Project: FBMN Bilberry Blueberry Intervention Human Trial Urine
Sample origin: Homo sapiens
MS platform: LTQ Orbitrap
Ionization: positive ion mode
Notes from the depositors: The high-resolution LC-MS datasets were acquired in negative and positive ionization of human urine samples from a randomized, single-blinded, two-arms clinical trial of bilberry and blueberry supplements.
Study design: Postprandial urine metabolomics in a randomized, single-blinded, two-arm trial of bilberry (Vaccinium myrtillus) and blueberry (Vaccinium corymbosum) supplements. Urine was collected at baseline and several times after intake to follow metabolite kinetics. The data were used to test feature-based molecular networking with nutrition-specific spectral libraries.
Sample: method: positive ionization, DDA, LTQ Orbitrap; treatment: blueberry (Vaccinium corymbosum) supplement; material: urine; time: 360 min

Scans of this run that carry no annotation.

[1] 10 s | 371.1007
102.9556:52 127.0498:48 143.0303:127 168.1226:61 170.9723:74 193.2054:77 193.2254:89 193.2477:150 262.7539:56 286.1517:49 297.9904:51 319.7202:79 319.7731:65 319.8495:53 320.6812:56 333.2640:56 341.2048:58 341.3163:424 343.1026:123 348.9257:64 355.0692:999

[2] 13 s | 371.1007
90.0508:59 119.1378:48 143.0405:152 168.1130:46 173.0774:53 191.7762:110 193.2073:95 193.2330:102 208.0222:48 240.7464:56 240.7896:70 278.7382:56 279.7846:63 307.6973:115 341.3472:458 343.0853:78 348.9343:93 353.2204:79 355.0695:999

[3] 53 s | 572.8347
156.9829:68 168.1125:83 179.0923:53 191.7678:131 193.2154:148 193.2341:73 201.1882:47 224.0996:47 228.8513:52 304.8955:151 307.6821:94 341.0443:54 341.1290:67 341.1771:107 341.2814:187 341.3219:342 343.0922:162 348.9321:56 353.2011:99 387.4279:48 398.2934:47 436.8389:85 442.8781:81 458.8548:999 466.9825:237 467.1312:70 474.9296:94 476.8581:76 498.7433:59 499.8182:50 504.8127:165 504.8718:528

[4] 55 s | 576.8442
193.1918:61 193.2121:86 270.2601:53 275.8968:42 304.8945:203 319.6911:35 341.2408:32 341.2782:61 341.3255:264 341.3833:46 343.0906:85 348.8930:52 353.1591:43 440.8684:999 466.8399:42 466.9914:168 474.8852:89 492.7415:69 508.7217:152 508.7938:165 508.8535:182 530.7147:56 571.7591:81 571.8822:105 572.0788:83 572.1833:58

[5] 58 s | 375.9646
143.0192:54 143.0377:38 193.1816:46 193.2014:45 193.2392:64 262.9074:999 263.0306:79 341.3585:148 341.4127:46 343.1062:48

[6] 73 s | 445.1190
130.8621:53 143.0291:144 156.9757:83 168.1195:85 222.9665:57 279.1749:55 287.7086:55 319.7448:52 319.7788:62 319.8251:72 319.9371:64 341.0168:87 341.2647:66 341.3113:436 343.0272:52 343.0556:46 343.1023:155 348.9041:73 352.8808:52 353.1932:61 393.7311:45 429.0878:999

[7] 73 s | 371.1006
94.9633:55 143.0336:140 163.9308:45 168.0538:47 173.0695:61 193.2216:129 193.2489:105 218.7781:53 279.8174:49 289.2883:49 319.3594:63 319.7728:44 328.9034:61 337.1710:47 341.3208:414 343.0972:122 355.0686:999

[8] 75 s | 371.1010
92.9556:36 129.0537:43 143.0294:93 158.8876:35 163.8170:36 168.1138:45 179.8550:39 193.1872:113 219.8727:43 237.0619:37 270.8293:36 283.7824:44 319.2896:48 341.1989:52 341.2527:79 341.3105:279 341.3793:55 343.0881:89 350.2370:35 355.0695:999

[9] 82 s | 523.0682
136.0869:38 143.0342:88 155.0203:33 156.9811:47 159.1531:39 165.0533:51 170.9869:39 182.0809:300 191.7702:86 193.2043:71 193.2234:77 279.3314:33 307.6849:51 319.7216:43 341.2937:50 341.3309:291 343.0927:90 348.9507:82 353.2094:64 358.2218:33 363.1529:86 393.1429:36 443.1102:999 466.9891:175 467.1523:43 474.9541:80

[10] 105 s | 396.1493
126.0724:37 127.9447:45 135.9343:43 143.0285:107 143.0710:34 157.8568:35 170.9754:45 178.0156:35 193.1915:93 193.2081:97 193.2464:106 199.0065:46 202.1092:62 246.9403:43 250.2777:34 307.6707:57 319.7107:70 341.2692:78 341.3159:313 341.4244:69 343.1059:96 348.9337:65 353.1903:59 371.1181:38 378.1385:999

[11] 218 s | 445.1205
142.9396:57 168.1198:50 170.9655:55 172.9537:50 173.0328:45 193.1967:52 193.2390:48 201.1847:44 270.2228:58 270.2440:47 270.2763:57 270.2936:45 270.3240:50 283.7877:45 319.7452:71 320.0558:40 341.0184:60 341.2346:44 341.2940:395 343.1021:123 348.9132:75 353.0565:71 359.0322:87 384.8934:48 403.0544:43 429.0878:999

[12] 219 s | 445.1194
120.1096:51 120.1245:65 142.9580:51 170.9724:76 193.1737:51 193.2327:110 205.9760:45 270.2257:53 270.2688:88 298.8398:47 319.7607:49 341.2325:67 341.3378:412 343.1099:126 353.0096:70 359.0274:125 409.4064:55 413.2762:44 429.0876:999

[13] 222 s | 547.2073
143.0323:149 167.1539:58 174.0176:53 193.1008:115 210.1287:224 271.9885:62 283.7820:82 294.8825:59 319.6862:81 319.9366:75 338.0865:999 341.2509:108 341.3530:466 343.1014:167 348.9417:85 420.2778:70 466.9936:293 474.9412:84

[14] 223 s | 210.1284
191.0889:262 192.0952:999 193.1015:473

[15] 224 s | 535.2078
191.0885:68 192.0954:247 193.1016:96 193.2327:33 210.1281:999 341.2985:37 341.3438:130 343.1044:50 466.9996:76 474.9309:37 480.8049:50

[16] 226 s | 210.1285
143.0320:57 191.0890:260 192.0952:999 193.1016:470 193.2099:43 193.2433:42

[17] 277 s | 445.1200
143.0303:139 168.1156:56 193.1940:54 193.2166:150 193.2381:51 214.9798:57 235.0093:64 251.2026:74 278.8863:58 283.1309:56 283.8812:57 319.3750:81 319.7135:77 341.2603:55 341.2752:49 341.3235:480 343.0945:120 348.9316:93 353.1660:54 359.0282:98 429.0878:999 439.7252:52

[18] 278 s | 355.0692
86.9998:53 94.9647:103 143.0352:156 168.1282:88 173.0741:59 191.7702:162 193.1815:122 193.2011:163 241.1545:125 255.0853:63 266.9993:341 268.9774:110 285.0093:999 296.2693:56 307.6843:93 319.3132:67 341.3226:425 343.1162:146 348.9345:87 353.2079:108

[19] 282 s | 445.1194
143.0338:165 148.9318:52 160.8563:81 167.0045:62 168.1258:80 185.2313:67 191.7689:163 193.2273:195 274.1801:70 307.6816:90 319.7272:71 341.0182:92 341.2863:515 341.3954:81 343.1097:166 356.0505:66 382.9107:62 429.0878:999

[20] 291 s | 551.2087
143.0239:73 193.2472:47 287.0996:999 311.1239:95 328.1513:133 329.1337:72 341.2062:39 341.3188:164 343.0956:42 348.9203:39 353.1818:38 361.1389:97 371.1532:41 379.1483:106 415.1454:108 446.1918:249 466.9840:124 467.0443:30 474.9126:45 489.1964:172 507.2073:349 533.1861:328 534.1735:101

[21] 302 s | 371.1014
118.0048:82 143.0307:98 148.9540:82 168.1123:74 173.0905:67 193.2303:87 193.2486:190 195.8348:73 254.7537:76 341.3135:545 341.3575:96 343.0848:185 348.9499:94 353.2321:112 355.0691:999

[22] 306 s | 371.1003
143.0237:181 173.0589:193 193.1659:116 193.1783:159 193.2233:163 279.6986:49 280.8174:53 295.0408:49 311.1727:101 341.1723:71 341.2809:491 341.3220:59 341.3638:58 341.3896:64 343.0985:151 353.1788:227 355.0692:999

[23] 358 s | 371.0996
100.1256:67 142.9984:60 143.0346:234 166.0142:62 191.7691:171 193.1499:155 193.2273:177 306.9032:65 307.6820:104 319.2792:70 319.3978:125 341.2933:125 341.3483:592 343.1170:181 348.9232:89 353.2043:119 355.0689:999

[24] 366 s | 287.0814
143.0424:75 168.1260:36 177.0671:999 191.7800:61 193.1579:35 193.1778:49 193.2111:46

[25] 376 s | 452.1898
133.0642:168 143.0305:190 193.2037:93 193.2253:126 241.1215:999 262.7051:112 307.6741:86 316.8544:69 319.3982:83 337.0790:59 341.0927:66 341.2132:119 341.3345:362 341.3747:134 343.1202:168 348.9472:85 353.1983:77 381.1329:141 399.1450:198 417.1531:257

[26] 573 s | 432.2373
128.0746:41 143.0322:122 193.2026:49 193.2216:92 193.2394:121 211.0878:46 241.1418:42 281.1016:87 307.6753:70 317.6548:42 319.3905:69 319.6890:78 319.9402:55 341.2967:75 341.4121:334 343.1189:106 348.9418:62 353.2052:63 369.1775:51 383.8205:49 387.1789:999 396.7329:43 407.8104:40 421.0608:42

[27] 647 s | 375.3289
123.1165:47 143.0340:101 156.9814:53 191.7693:96 193.8084:40 198.7890:35 211.2053:249 230.2906:33 233.8943:37 243.2760:41 273.8421:45 281.1601:36 313.2367:999 319.7380:57 319.7998:50 332.2731:40 341.2568:49 341.3637:301 343.0989:107 353.2009:52

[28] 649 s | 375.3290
137.1314:53 143.0300:119 170.9749:52 211.2059:258 251.0227:44 252.1835:48 252.9254:54 279.8900:43 281.2684:55 283.2137:41 283.2260:42 313.2365:999 319.6918:55 319.7282:64 341.3660:410 343.1009:160 348.9364:65 353.1813:48 356.3671:51

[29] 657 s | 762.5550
241.2333:45 265.1631:70 287.2528:58 307.6848:109 319.6852:69 319.7461:61 341.2747:68 341.3927:469 343.0993:114 358.7713:53 386.3982:58 406.0929:56 423.8271:64 430.3704:48 466.9995:230 474.9512:119 496.5082:53 572.1346:316 591.3571:68 625.6116:60 626.5722:95 626.7289:70 672.4728:291 683.9197:102 718.3520:57 745.5304:999

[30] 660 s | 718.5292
193.1764:58 193.1945:78 193.2324:98 287.2595:71 296.7781:37 319.3079:47 341.3110:52 341.4162:291 341.6689:34 343.1155:71 353.2007:65 419.9000:38 467.0132:169 474.9022:81 492.5212:38 547.3306:74 555.0499:39 572.0997:163 626.1985:61 672.4956:171 701.5027:999

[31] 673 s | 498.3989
143.0326:210 173.0708:85 191.2278:57 193.1936:95 193.2188:133 193.2393:84 195.0666:51 279.3169:56 307.6774:94 319.3422:95 319.6726:70 319.7303:73 341.3546:93 341.4086:463 343.1024:157 348.9401:94 467.0023:295 474.8456:59 474.9461:141 481.3727:999

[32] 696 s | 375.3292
120.9698:50 126.8791:49 143.0339:146 159.8359:56 191.8037:57 193.1935:102 193.2090:110 207.1642:52 211.2046:219 262.7505:61 307.6798:101 313.2365:999 319.3371:55 319.6780:61 319.7074:68 341.3851:430 343.1081:141 348.9528:68 358.8259:61

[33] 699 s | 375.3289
94.9586:62 143.0261:140 156.9718:63 168.1359:60 193.1970:76 193.2167:155 198.8746:46 208.2236:61 211.2056:250 242.9200:50 262.7117:122 293.9413:54 313.2365:999 315.9749:50 319.3469:59 319.7091:73 319.7514:84 341.4058:483 343.1313:118 344.6970:47 348.9250:75 353.1800:67

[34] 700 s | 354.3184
88.0668:38 143.0261:159 156.9705:63 168.1261:65 193.1498:45 193.2086:79 193.2299:131 204.7680:45 231.1427:45 240.8719:48 284.8984:42 285.0090:57 295.2800:86 308.1991:42 313.2914:361 314.7029:51 319.7367:77 319.7870:46 321.6855:52 331.3020:999 341.3598:65 341.4091:336 343.1147:125
